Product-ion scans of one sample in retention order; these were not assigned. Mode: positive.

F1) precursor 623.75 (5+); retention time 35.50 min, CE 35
769.67  100.0
577.57  80.7
1951.94  52.2
810.59  42.8
406.07  38.3
1987.69  34.1
710.04  30.0
714.33  25.8
755.21  24.9
682.90  21.3
667.71  19.0
811.55  18.6
1933.71  18.1
601.65  17.7
676.19  17.7
1977.24  15.8
682.00  14.4
736.45  12.7
604.56  12.6
550.38  12.4
1990.41  10.9
698.87  10.4
763.86  10.1
568.22  9.8
1983.15  9.4
547.49  8.6
739.78  8.2
1953.08  8.1

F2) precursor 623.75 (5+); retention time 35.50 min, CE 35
577.47  100.0
769.44  82.8
710.10  48.6
810.55  46.9
405.96  41.0
770.17  36.9
755.16  27.2
1968.33  25.4
811.60  24.7
1918.54  20.2
682.50  20.0
714.69  19.6
713.64  19.4
736.44  19.4
676.71  18.4
1981.09  16.1
570.70  15.3
681.85  14.0
763.68  13.6
667.75  13.5
602.09  13.3
601.41  12.1
550.42  12.0
756.12  11.6
668.44  11.2
1943.18  11.0
604.45  10.7
568.13  10.1

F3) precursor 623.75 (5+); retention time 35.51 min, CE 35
769.61  100.0
577.51  82.6
810.51  50.1
405.97  36.9
709.89  35.6
682.17  33.7
755.05  33.5
714.48  25.4
811.55  21.4
713.62  18.2
601.52  18.0
1978.53  17.9
1989.15  16.6
1956.41  16.1
1977.66  16.0
736.39  15.0
1993.73  13.8
550.44  13.6
676.07  13.4
1816.96  13.3
570.31  12.6
568.15  12.5
763.54  12.5
604.25  12.5
698.63  11.7
820.35  10.6
739.34  10.6
667.54  9.8

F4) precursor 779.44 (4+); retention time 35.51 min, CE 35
769.33  100.0
810.54  65.3
769.94  60.4
1001.98  41.3
811.53  35.6
1994.51  33.0
1955.54  30.0
763.52  26.1
667.98  25.4
732.15  19.5
698.64  19.0
1982.82  18.1
909.51  16.4
946.41  16.2
1940.82  15.9
1899.40  15.3
1153.55  15.0
1954.53  14.9
1974.61  14.0
1154.28  13.2
923.58  12.5
725.68  12.4
596.71  12.2
709.88  12.0
1857.66  11.5
1946.10  11.5
1969.99  11.2
812.56  11.2

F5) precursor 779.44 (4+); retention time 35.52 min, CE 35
769.60  100.0
810.55  50.1
1001.44  40.1
763.56  25.4
811.55  19.7
731.78  18.0
558.08  14.4
699.00  13.7
1967.80  13.2
909.27  12.6
1950.00  11.9
1153.99  11.0
709.96  10.1
1002.38  9.9
667.75  9.1
1959.60  8.2
923.66  8.1
858.09  7.8
932.92  7.6
952.00  7.6
1975.05  7.1
668.64  6.9
946.21  6.8
986.54  6.7
768.95  6.6
756.38  6.6
755.15  6.6
405.90  6.3

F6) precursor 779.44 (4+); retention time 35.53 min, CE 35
769.62  100.0
1966.35  50.9
810.58  44.9
1001.51  25.1
1958.83  24.7
763.73  22.1
811.57  18.5
1963.18  17.5
909.27  14.0
725.96  13.8
698.86  13.4
1153.55  12.8
1844.31  10.7
731.86  10.7
710.01  10.2
1002.34  9.6
667.94  8.5
1860.16  7.9
558.02  7.5
923.63  7.2
1958.07  7.0
596.67  6.8
820.24  6.4
1892.82  6.2
406.02  6.2
739.39  6.2
1976.07  6.1
986.57  5.8

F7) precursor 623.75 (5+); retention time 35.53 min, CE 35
769.39  100.0
577.44  71.6
810.61  57.1
406.04  47.8
709.94  45.2
1970.34  40.6
1981.53  39.5
755.06  37.5
770.01  37.4
682.41  28.9
1985.50  26.4
714.48  24.0
1997.42  23.5
811.58  22.9
676.42  21.4
739.26  19.5
601.69  17.9
667.89  16.9
713.61  16.8
763.80  16.3
550.53  16.0
570.53  15.8
736.40  14.8
1973.08  12.7
710.59  11.7
558.12  11.5
756.18  10.5
568.10  10.4

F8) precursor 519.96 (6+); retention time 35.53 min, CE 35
568.23  100.0
604.38  90.0
577.37  36.1
571.74  26.2
405.95  22.5
510.72  17.0
462.23  16.6
508.60  16.2
736.52  16.0
1995.02  13.4
456.56  12.7
1974.13  12.0
501.37  10.5
810.53  9.1
550.43  9.1
545.87  8.6
1822.17  8.5
642.45  8.2
597.77  8.1
676.38  7.8
682.05  7.7
475.98  7.6
481.54  7.5
1989.19  6.5
451.45  5.8
1914.60  5.6
1997.97  5.6
570.14  5.5

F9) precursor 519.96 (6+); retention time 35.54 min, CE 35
568.25  100.0
604.39  84.1
577.41  40.0
405.85  20.5
508.72  20.4
571.83  19.9
1973.81  16.5
510.74  13.5
550.51  13.0
1938.01  12.9
462.24  11.6
1997.52  10.9
501.38  10.1
456.92  9.5
481.50  9.5
1930.75  9.4
545.85  9.2
810.61  8.8
597.19  7.6
406.48  7.6
1918.51  7.2
675.96  7.2
682.48  7.0
1972.59  6.7
507.78  6.5
736.48  6.2
552.66  5.6
570.66  5.6

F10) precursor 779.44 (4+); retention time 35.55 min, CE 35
769.58  100.0
810.56  41.7
1001.41  37.4
811.58  17.5
763.53  16.8
731.95  14.4
1915.26  12.3
1928.52  11.4
820.34  11.3
909.49  11.2
698.59  11.2
725.83  10.8
1970.96  10.3
558.01  10.0
1002.29  9.2
1153.50  8.6
923.64  8.2
1114.57  7.2
667.81  6.8
952.31  6.2
1967.39  6.0
1975.35  5.9
768.91  5.8
1962.70  5.6
710.09  5.3
706.29  5.2
760.01  5.1
1022.74  5.1

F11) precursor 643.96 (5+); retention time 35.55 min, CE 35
755.14  100.0
736.58  30.6
602.79  26.8
803.55  21.5
810.56  16.8
1997.80  15.9
604.52  15.5
405.98  10.1
802.82  8.2
811.57  6.4
682.35  5.4
627.01  4.8
739.21  4.4
714.55  4.3
1974.85  4.3
1972.33  4.3

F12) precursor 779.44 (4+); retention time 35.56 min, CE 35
769.56  100.0
810.56  41.1
1001.44  25.8
811.62  18.6
763.47  13.1
698.75  10.1
1153.42  9.7
732.17  9.6
909.24  9.4
1922.98  9.0
668.38  8.9
596.55  8.1
709.97  8.1
725.96  7.8
1963.65  7.4
1002.12  6.9
952.35  6.7
820.89  6.5
932.83  6.3
923.60  6.1
1002.76  6.0
557.91  5.7
1114.69  5.6
986.63  5.5
1978.66  5.2
1022.82  4.9
1987.91  4.6
764.17  4.4

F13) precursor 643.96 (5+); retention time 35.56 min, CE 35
755.24  100.0
736.50  28.2
803.02  20.6
602.82  20.1
803.72  18.5
810.51  17.5
604.42  14.9
405.97  14.5
737.15  14.2
1945.90  12.1
811.53  10.5
667.80  6.5
1988.94  6.4
1975.98  6.3
1990.34  6.0
754.61  5.7
1940.81  5.4
595.74  5.1
550.38  4.9
797.34  4.7
750.77  4.6
1979.75  4.5
714.47  4.2
598.44  4.1
713.55  4.1

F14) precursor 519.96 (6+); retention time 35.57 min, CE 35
568.31  100.0
604.42  73.6
571.74  29.5
577.85  17.0
577.21  17.0
405.82  16.3
810.56  12.5
550.51  12.3
508.61  11.7
1997.89  10.8
1977.73  10.5
1935.49  10.3
456.61  10.1
1991.45  9.3
1976.53  9.1
481.59  8.6
1848.89  7.8
462.06  7.4
510.60  7.4
1939.33  7.3
406.65  6.6
462.73  6.6
547.40  6.4
713.53  6.4
552.64  6.4
507.42  6.1
736.39  6.0
501.48  5.4

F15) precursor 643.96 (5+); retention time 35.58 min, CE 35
755.17  100.0
736.47  35.0
803.27  30.4
810.54  18.2
602.73  16.2
604.51  12.5
1874.76  12.5
1962.36  10.3
405.78  7.7
682.35  5.8
811.65  5.3
737.36  5.0
667.80  4.6
710.02  4.6
406.52  4.4
598.27  4.0

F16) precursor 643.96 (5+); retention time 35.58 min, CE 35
755.22  100.0
736.47  22.1
803.51  21.1
602.82  16.2
604.42  15.5
810.53  13.6
406.01  12.8
737.21  11.8
1976.77  9.4
1876.51  8.6
802.87  6.5
811.57  6.3
1967.80  5.0
682.11  4.9
667.65  4.9
713.83  4.5
1992.52  4.4
1941.81  4.4

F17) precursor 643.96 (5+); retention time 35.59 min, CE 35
755.21  100.0
803.30  28.8
736.50  19.6
602.78  19.2
810.57  13.0
405.94  12.0
604.15  10.8
737.22  8.7
1998.87  7.0
1975.45  6.3
811.56  6.2
682.47  5.0
667.80  4.1

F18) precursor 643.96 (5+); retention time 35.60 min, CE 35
755.10  100.0
736.45  41.7
803.25  40.9
810.59  22.4
602.65  21.2
405.94  13.5
604.31  12.1
1981.27  8.9
1854.10  8.5
811.61  6.4
668.40  6.1
1995.12  4.6
550.46  4.2
682.31  4.2
713.51  4.1

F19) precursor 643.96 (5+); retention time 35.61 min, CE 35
755.15  100.0
736.80  35.4
602.72  22.8
803.12  22.0
810.57  15.2
803.74  14.6
406.00  11.5
604.39  11.2
1986.54  8.3
1945.81  7.0
811.60  6.9
710.11  5.2
739.20  4.9
736.12  4.8
667.94  4.4
780.03  4.3
682.43  4.3
713.52  4.2
598.33  4.2

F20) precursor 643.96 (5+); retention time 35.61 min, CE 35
755.48  100.0
754.88  66.9
736.50  49.2
602.79  43.9
803.10  41.4
1970.43  40.8
604.29  31.1
810.57  29.1
405.99  25.0
803.78  18.9
737.34  13.4
811.51  12.5
1993.66  10.7
667.72  9.0
550.46  7.8
1934.59  7.0
714.49  6.7
668.39  5.9
713.52  5.7
750.81  5.6
682.27  5.6
698.85  4.8
739.08  4.6
724.80  4.4
761.97  4.4
624.22  4.3
1001.44  4.3
1985.62  4.2

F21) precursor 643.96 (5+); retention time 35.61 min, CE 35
755.26  100.0
736.53  28.3
803.28  26.6
1984.32  22.4
602.83  15.2
810.57  14.6
406.02  10.5
604.69  10.1
1965.57  9.8
811.50  8.5
804.13  6.8
1874.67  6.4
682.37  5.3
1957.35  5.0
668.35  4.8
603.98  4.5
626.98  4.3
714.46  4.2
550.46  4.0
713.42  4.0

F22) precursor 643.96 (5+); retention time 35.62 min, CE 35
755.14  100.0
736.48  45.4
803.18  31.5
1979.44  27.6
602.74  20.0
810.58  18.1
405.93  14.3
604.33  12.7
1978.54  8.1
1992.86  7.1
811.57  5.9
797.36  5.5
738.99  5.2
550.59  4.8
668.48  4.8
1968.63  4.5
682.19  4.3

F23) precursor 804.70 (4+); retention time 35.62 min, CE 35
1001.46  100.0
755.26  67.2
1966.98  60.3
1006.87  51.1
1006.14  48.8
608.53  42.1
1993.56  38.4
1002.40  36.0
909.28  35.4
870.80  32.2
794.21  27.8
765.42  27.1
732.49  27.0
736.56  22.7
923.67  22.2
667.73  22.1
1087.53  21.4
1951.79  20.9
1022.60  19.0
759.32  18.1
1991.45  17.8
983.92  16.8
1942.16  16.3
1204.03  15.6
760.11  15.0
1986.45  14.7
668.40  14.2
924.67  14.0

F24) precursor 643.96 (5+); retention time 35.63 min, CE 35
755.33  100.0
803.22  29.0
736.41  26.6
737.09  15.0
810.53  13.7
604.34  13.0
602.72  12.1
1990.67  10.3
754.66  10.0
405.75  8.3
811.58  7.6
603.42  7.2
682.33  6.0
1985.85  5.8
667.71  4.8
804.15  4.7
714.52  4.2
797.22  4.1

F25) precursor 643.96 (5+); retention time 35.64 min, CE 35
755.12  100.0
736.56  37.2
803.11  34.7
602.73  25.0
810.57  21.3
604.29  15.2
405.93  13.8
1982.48  13.5
1903.60  10.9
811.56  9.3
1897.24  8.7
803.75  8.1
682.16  7.6
1973.03  7.3
668.03  7.2
713.56  6.9
550.45  6.1
1985.75  6.0
626.88  5.0
750.82  4.7
1973.85  4.2
769.09  4.1
765.43  4.0
1978.64  4.0
1104.18  4.0

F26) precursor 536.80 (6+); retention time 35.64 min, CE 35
604.41  100.0
736.38  5.0
552.72  4.7
406.08  4.4

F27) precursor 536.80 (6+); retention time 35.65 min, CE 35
604.40  100.0
736.56  5.3
405.97  5.0
552.85  4.7
1978.92  4.1

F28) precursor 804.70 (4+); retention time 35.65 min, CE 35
1001.46  100.0
1006.73  66.0
755.01  51.9
765.54  37.2
1958.04  35.7
1988.08  34.2
909.39  31.4
759.71  29.6
1006.07  27.4
983.36  27.2
1925.17  27.1
870.71  25.7
732.35  24.9
1002.47  22.7
923.63  22.2
667.67  21.9
778.39  18.6
1087.53  17.4
793.79  17.3
608.44  17.2
739.27  16.3
1022.74  16.0
1215.71  16.0
924.78  14.7
1203.86  14.2
668.40  13.3
596.48  12.4
726.54  12.2

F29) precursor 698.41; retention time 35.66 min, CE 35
482.30  100.0
528.31  99.3
464.33  11.6
383.21  10.1
680.42  9.9
312.26  8.8
454.28  8.3
318.22  4.8

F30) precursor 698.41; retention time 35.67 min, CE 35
482.31  100.0
528.32  89.2
529.39  21.7
483.30  21.6
464.28  12.1
312.18  9.2
680.45  8.1
383.23  7.4
454.32  5.7

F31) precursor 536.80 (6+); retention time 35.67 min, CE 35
604.36  100.0
736.49  5.4
602.84  4.8

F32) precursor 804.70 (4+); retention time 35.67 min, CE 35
1001.45  100.0
1006.60  61.2
755.11  60.5
1978.09  54.7
608.56  32.6
1002.32  31.5
909.54  23.5
765.65  22.9
1999.51  21.8
923.61  21.5
793.79  20.8
1979.98  19.8
870.73  18.2
1005.97  17.1
736.39  16.1
759.38  15.8
1022.69  15.5
732.29  15.3
1204.51  12.8
1990.45  12.6
1215.71  12.4
1104.06  12.4
668.40  11.7
750.53  11.7
983.33  11.6
1087.55  11.5
778.09  11.4
760.20  11.3

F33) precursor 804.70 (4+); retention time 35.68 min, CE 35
1001.40  100.0
1997.43  74.6
1006.38  62.4
755.28  37.6
732.58  28.1
608.55  27.9
765.61  27.7
1941.08  27.1
923.62  24.6
1002.35  24.6
870.75  19.7
1022.70  17.7
983.33  17.4
1983.14  17.3
668.44  17.1
793.94  16.0
736.97  15.9
1204.48  15.8
1087.60  13.8
909.66  13.5
1088.57  12.6
731.36  12.6
759.33  12.3
667.53  11.9
1215.68  11.4
760.03  11.4
908.93  11.1
1023.68  11.0

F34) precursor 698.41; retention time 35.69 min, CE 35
528.34  100.0
482.36  93.3
464.26  10.9
383.30  10.2
680.57  9.2
312.17  9.0
454.39  7.4
318.28  4.8

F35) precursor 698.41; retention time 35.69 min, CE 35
482.30  100.0
528.32  92.4
529.33  23.5
483.39  23.0
464.32  10.8
680.39  9.1
383.28  8.2
312.27  7.8
454.33  5.2

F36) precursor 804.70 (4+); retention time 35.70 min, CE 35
1969.65  100.0
1001.45  30.3
1006.49  25.5
755.16  24.6
1991.70  9.8
1002.36  9.3
870.72  9.3
732.30  9.1
765.48  8.9
759.54  8.9
1087.55  7.9
667.77  7.0
923.62  7.0
736.49  6.8
608.42  6.5
908.98  6.4
609.16  6.0
909.79  6.0
1945.43  5.1
778.54  5.0
1977.36  4.9
1204.44  4.9
750.33  4.6
793.57  4.5
1215.67  4.1

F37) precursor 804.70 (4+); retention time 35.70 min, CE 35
1001.98  100.0
1006.34  92.3
1984.39  76.2
1001.10  51.1
1965.32  50.8
1989.08  45.4
667.81  41.7
755.04  40.6
608.66  39.0
793.80  38.5
1978.45  36.6
1204.24  35.0
1007.16  34.7
759.58  32.9
1916.98  30.4
923.66  28.5
736.52  27.9
1998.62  26.8
765.40  26.6
983.64  26.5
1087.54  24.8
755.72  24.0
909.55  22.6
732.42  22.2
870.64  21.9
1022.61  20.5
779.65  20.3
766.06  20.3

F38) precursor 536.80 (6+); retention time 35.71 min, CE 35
604.41  100.0
1994.88  6.5
736.50  5.6
602.88  5.0
1963.05  5.0
406.06  4.6

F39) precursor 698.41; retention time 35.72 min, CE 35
482.30  100.0
528.32  89.5
464.32  11.6
454.32  10.8
383.33  9.2
680.40  8.7
312.22  8.6

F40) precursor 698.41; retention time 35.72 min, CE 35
482.31  100.0
528.34  89.7
483.29  21.7
529.31  20.7
464.33  11.6
312.20  8.1
680.35  8.1
383.21  7.2
454.35  6.1

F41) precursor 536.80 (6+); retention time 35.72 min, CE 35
604.39  100.0
1988.16  13.1
736.59  5.7
602.84  4.4
1993.09  4.2
624.19  4.2

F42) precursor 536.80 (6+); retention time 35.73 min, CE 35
604.43  100.0
736.48  7.1
1995.59  6.7
406.02  5.3
602.85  5.0
1904.18  4.4

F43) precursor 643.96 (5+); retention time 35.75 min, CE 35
755.28  100.0
736.66  38.1
803.54  30.6
602.81  26.7
1870.37  19.7
1985.17  16.5
810.59  15.1
802.90  13.2
405.97  11.6
811.60  7.9
603.86  7.6
754.60  6.9
604.63  6.9
667.93  5.9
1992.32  5.3
756.57  4.7
682.19  4.3
750.58  4.3
1963.46  4.1

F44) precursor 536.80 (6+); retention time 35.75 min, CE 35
604.43  100.0
1918.36  7.4
1973.62  5.8
602.81  4.7
1943.18  4.5

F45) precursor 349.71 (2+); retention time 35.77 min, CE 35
540.40  100.0
340.85  94.1
523.35  70.9
158.03  60.0
485.35  44.4
541.40  31.0
528.33  19.9
524.36  18.6
486.51  10.8
510.33  9.7
196.10  9.5
539.75  8.4
159.06  8.2
334.99  7.9
213.03  7.8
372.31  7.7
170.94  7.2
326.25  6.2
184.13  6.1
185.10  6.1

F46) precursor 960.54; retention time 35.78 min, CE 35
947.36  100.0
769.74  32.4
905.38  30.5
716.00  24.0
937.37  23.8
516.39  21.7
938.76  21.5
648.15  18.3
888.93  16.1
884.50  9.3
634.74  8.9
793.38  8.5
807.95  8.3
444.67  7.3
698.92  6.8
814.98  6.4
622.31  5.7
931.63  5.2
601.23  4.1

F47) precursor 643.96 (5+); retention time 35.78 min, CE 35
755.12  100.0
803.35  44.0
602.83  29.0
736.41  28.2
755.92  27.6
604.40  18.8
810.60  15.6
1904.88  13.4
405.93  12.2
737.03  11.4
682.39  9.7
811.58  8.0
1967.23  7.9
667.82  6.9
550.47  6.3
797.33  5.8
713.63  5.7
626.90  4.8
751.24  4.5
769.44  4.3
1933.82  4.1

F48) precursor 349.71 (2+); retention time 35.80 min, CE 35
540.31  100.0
340.84  67.0
523.35  57.1
157.98  52.1
485.40  34.4
541.37  26.1
524.48  20.3
486.47  11.5
528.35  10.5
213.16  8.5
196.08  8.4
372.26  8.3
334.84  8.2
159.07  6.3
654.46  5.9
326.14  5.6
341.78  4.4
510.43  4.2
355.30  4.2
185.05  4.1

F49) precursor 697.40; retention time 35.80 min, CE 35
454.29  100.0
326.04  24.1
354.35  20.8
355.33  20.5
523.39  15.6
372.24  10.1
298.30  9.1
679.44  8.6
680.47  8.6
662.51  6.1
437.14  4.1
505.30  4.0

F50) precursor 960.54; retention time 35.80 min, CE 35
866.57  100.0
948.05  22.9
922.60  10.4
698.16  7.2
758.81  4.5

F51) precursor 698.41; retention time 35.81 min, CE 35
483.29  100.0
529.36  82.2
530.33  63.1
484.31  50.7
482.34  41.5
528.38  28.6
681.35  13.1
682.41  11.5
465.26  10.0
383.23  8.4
456.44  8.2
312.13  8.1
466.31  7.6
313.24  6.8
455.31  6.7
384.20  6.0
454.46  4.9

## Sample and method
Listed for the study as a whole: food metagenome, blank sample
Mass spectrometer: LTQ-FT (Thermo Fisher Scientific)
Run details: food: Cheese (Parmesan); organism: food metagenome
Data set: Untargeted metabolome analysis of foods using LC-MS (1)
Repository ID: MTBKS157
